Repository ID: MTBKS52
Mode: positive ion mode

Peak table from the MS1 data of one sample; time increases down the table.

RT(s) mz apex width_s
1063 535.487 2.7e1 6
1063 1181.728 2.4e1 5
1063 508.481 2.1e1 2
1063 102.090 2.1e1 4
1063 717.705 1.9e1 5
1063 1315.740 1.6e1 5
1063 562.528 4.7e1 3
1063 609.450 4.4e1 5
1063 567.559 4.3e1 10
1063 656.593 4.3e1 9
1063 524.516 4.1e1 5
1063 587.520 3.8e1 7
1063 1210.707 3.7e1 6
1063 611.629 3.5e1 5
1063 639.542 2.6e1 4
1064 1013.826 4.3e1 8
1064 657.593 3.5e1 6
1064 841.774 2.8e1 6
1064 635.868 2.3e1 10
1064 877.848 4.5e1 4
1064 671.614 3.6e1 3
1064 673.639 3.3e1 9
1064 625.640 3.2e1 3
1064 559.483 3.0e1 7
1064 909.793 2.4e1 5
1064 902.704 2.1e1 3
1064 544.476 1.8e1 5
1065 605.569 5.6e1 9
1065 628.575 4.9e1 5
1065 645.592 4.8e1 7
1065 614.556 4.3e1 9
1065 684.638 4.0e1 6
1065 714.671 3.9e1 5
1065 599.522 3.7e1 6
1065 561.498 3.5e1 7
1065 583.591 3.0e1 6
1065 506.459 2.6e1 6
1065 766.727 2.5e1 3
1065 521.478 2.5e1 4
1065 1046.775 1.5e1 3
1066 537.908 5.5e1 6
1066 526.527 4.4e1 7
1066 1113.738 3.0e1 9
1066 545.471 2.6e1 5
1066 903.741 2.2e1 4
1066 780.872 2.1e1 4
1066 1421.764 2.0e1 3
1066 446.880 1.8e1 4
1066 1058.753 1.7e1 4
1066 562.521 5.3e1 4
1066 536.514 5.0e1 3
1066 647.612 4.9e1 4
1066 603.546 4.8e1 5
1066 686.643 4.7e1 3
1066 598.615 4.0e1 5
1066 712.655 3.2e1 4
1066 532.480 2.8e1 3
1067 401.936 5.4e1 5
1067 581.581 5.0e1 7
1067 577.536 4.3e1 7
1067 563.521 4.1e1 4
1067 822.527 3.9e1 3
1067 547.492 3.9e1 10
1067 645.604 3.9e1 4
1067 549.513 3.6e1 4
1067 1221.718 3.5e1 3
1067 691.673 3.1e1 6
1067 585.505 3.1e1 7
1067 977.774 2.9e1 4
1067 588.532 4.6e1 5
1067 548.508 4.5e1 10
1067 413.265 3.9e1 7
1067 625.525 3.7e1 4
1068 629.557 5.5e1 6
1068 591.558 5.3e1 6
1068 567.549 4.4e1 4
1068 537.508 3.1e1 11
1068 687.557 1.8e1 5
1069 190.980 4.5e1 2
1070 137.966 4.9e1 5
1070 138.977 4.1e1 4
1070 178.993 3.1e1 5
1071 225.903 3.8e1 5
1071 487.736 2.6e1 5
1071 153.989 1.7e1 2
1071 163.988 2.2e1 7
1072 108.961 1.7e1 9
1072 563.631 1.3e1 5
1072 153.014 1.2e1 5
1072 125.964 4.1e1 5
1073 446.704 3.1e1 4
1073 525.668 2.0e1 3
1073 355.827 1.7e1 4
1073 280.912 1.6e1 4
1073 354.834 5.4e1 3
1073 370.833 4.4e1 2
1073 217.863 3.3e1 3
1073 283.906 2.8e1 4
1073 212.880 2.5e1 3
1073 211.893 2.0e1 4
